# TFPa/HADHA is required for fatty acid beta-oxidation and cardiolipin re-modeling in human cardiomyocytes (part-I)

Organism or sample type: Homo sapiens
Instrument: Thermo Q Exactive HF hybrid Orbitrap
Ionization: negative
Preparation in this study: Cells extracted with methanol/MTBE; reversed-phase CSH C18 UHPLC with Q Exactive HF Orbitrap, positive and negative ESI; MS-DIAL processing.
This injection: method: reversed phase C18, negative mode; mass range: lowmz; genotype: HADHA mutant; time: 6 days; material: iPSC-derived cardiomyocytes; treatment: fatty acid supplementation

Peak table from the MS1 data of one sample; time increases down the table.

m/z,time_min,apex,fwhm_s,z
200.858,12.64,9.0e5,10,-
197.048,12.64,2.7e5,35,-
244.953,12.64,2.2e5,3,-
286.000,12.64,2.1e5,11,-
140.964,12.64,1.6e5,3,-
175.060,12.64,1.4e5,3,-
383.174,12.64,1.4e5,3,-
102.931,12.65,1.0e6,3,-
289.032,12.65,7.4e5,19,-
185.911,12.65,3.7e5,11,-
136.891,12.65,3.3e5,7,-
259.901,12.65,2.6e5,8,-
117.918,12.65,2.6e5,11,-
228.981,12.65,2.0e5,4,-
187.097,12.65,2.0e5,6,-
135.894,12.65,1.6e5,4,-
174.970,12.65,1.5e5,4,-
138.019,12.65,1.4e5,8,-
212.133,12.66,5.9e5,6,-
159.010,12.67,2.7e5,10,-
173.081,12.67,1.8e5,5,-
379.269,12.67,1.7e5,8,-
111.019,12.67,1.4e5,4,-
216.934,12.68,7.0e5,7,-
145.050,12.68,3.0e5,6,-
174.933,12.68,2.8e5,5,-
298.130,12.68,2.6e5,9,-
220.020,12.68,2.5e5,2,-
128.034,12.68,2.4e5,12,-
218.931,12.68,2.4e5,4,-
134.035,12.68,2.2e5,4,-
158.891,12.68,1.8e5,6,-
142.943,12.68,1.8e5,4,-
165.018,12.68,1.5e5,4,-
116.034,12.68,1.3e5,2,-
340.940,12.68,9.4e5,5,1
273.979,12.68,5.9e5,11,-
344.135,12.68,5.6e5,5,1
316.104,12.68,4.9e5,7,-
166.032,12.68,4.8e5,5,-
272.096,12.68,4.5e5,5,-
407.283,12.68,3.3e5,1,-
256.973,12.68,3.1e5,2,-
132.966,12.68,2.8e5,3,-
173.006,12.68,2.4e5,2,-
255.073,12.68,1.9e5,4,-
130.951,12.68,1.8e5,2,-
118.968,12.68,1.6e5,4,-
254.958,12.68,1.5e5,1,-
341.109,12.68,1.5e5,2,-
341.128,12.68,1.4e5,2,-
134.963,12.68,1.4e5,2,-
157.011,12.69,8.9e5,2,-
142.995,12.69,8.7e5,2,-
170.006,12.69,4.2e5,2,-
302.089,12.69,2.7e5,5,-
102.956,12.69,2.4e5,3,-
308.966,12.69,2.1e5,3,-
104.953,12.69,1.5e5,2,-
171.027,12.69,1.3e5,2,-
239.015,12.69,1.2e5,3,-
260.060,12.69,1.2e5,1,-
494.970,12.70,8.5e5,1,-
508.985,12.70,8.4e5,1,-
226.963,12.70,4.6e5,3,-
240.978,12.70,4.5e5,8,-
523.002,12.70,4.1e5,2,-
154.995,12.70,3.9e5,4,-
180.972,12.70,3.5e5,1,-
188.971,12.70,3.3e5,2,-
334.951,12.70,2.4e5,3,-
352.978,12.70,2.2e5,3,-
270.975,12.70,2.0e5,1,-
266.963,12.70,1.7e5,3,-
434.981,12.70,1.3e5,2,-
387.026,12.71,7.6e5,2,-
455.014,12.71,7.1e5,2,-
291.044,12.71,5.5e5,2,-
299.006,12.71,5.3e5,2,-
156.990,12.71,4.9e5,3,-
201.025,12.71,4.7e5,3,-
284.991,12.71,4.6e5,2,-
129.975,12.71,4.2e5,3,-
384.972,12.71,3.7e5,2,-
125.042,12.71,2.8e5,3,-
366.993,12.71,2.7e5,2,-
466.974,12.71,2.4e5,2,-
166.993,12.71,2.0e5,2,-
413.003,12.71,2.0e5,2,-
248.997,12.71,2.0e5,3,-
187.009,12.71,1.9e5,2,-
469.029,12.71,1.9e5,2,-
548.978,12.71,1.8e5,1,-
452.957,12.71,1.7e5,2,-
322.982,12.71,1.5e5,3,-
174.954,12.71,1.4e5,3,-
464.959,12.71,1.2e5,2,-
236.971,12.72,7.4e5,3,-
316.985,12.72,4.0e5,2,-
220.960,12.72,3.3e5,2,-
331.000,12.72,3.3e5,3,-
398.987,12.72,3.2e5,2,-
155.001,12.72,1.9e5,4,-
208.353,12.72,1.6e5,4,-
546.963,12.72,1.4e5,3,-
212.019,12.72,7.4e5,5,-
123.901,12.72,3.9e5,5,-
256.083,12.72,1.5e5,4,-
116.933,12.73,8.0e5,6,-
212.129,12.73,6.5e5,4,-
125.899,12.73,1.5e5,3,-
185.911,12.74,1.6e5,6,-
411.024,12.75,1.6e5,10,-
212.133,12.77,5.8e5,2,1
200.945,12.77,2.0e5,7,-
282.948,12.77,1.7e5,4,-
492.991,12.77,1.4e5,7,-
410.987,12.78,2.5e5,13,-
211.229,12.78,1.7e5,3,-
258.901,12.78,2.7e5,5,-
200.858,12.78,2.5e5,4,-
136.890,12.78,2.3e5,4,-
516.952,12.78,1.3e5,3,-
283.969,12.79,3.5e5,12,-
198.897,12.79,2.0e5,11,-
118.923,12.79,1.2e5,5,-
211.226,12.80,1.8e5,3,-
208.351,12.81,1.5e5,7,-
141.022,12.81,1.2e5,7,-
118.003,12.82,1.6e5,13,-
134.893,12.83,5.8e5,5,-
396.972,12.83,1.3e5,11,-
314.969,12.84,1.5e5,13,-
200.892,12.85,1.9e5,9,-
106.040,12.86,4.7e5,14,-
121.040,12.88,1.8e5,15,-
119.024,12.89,2.3e5,16,-
106.040,12.94,4.8e5,5,-
134.894,12.95,4.5e5,2,-
121.943,12.95,1.7e5,9,-
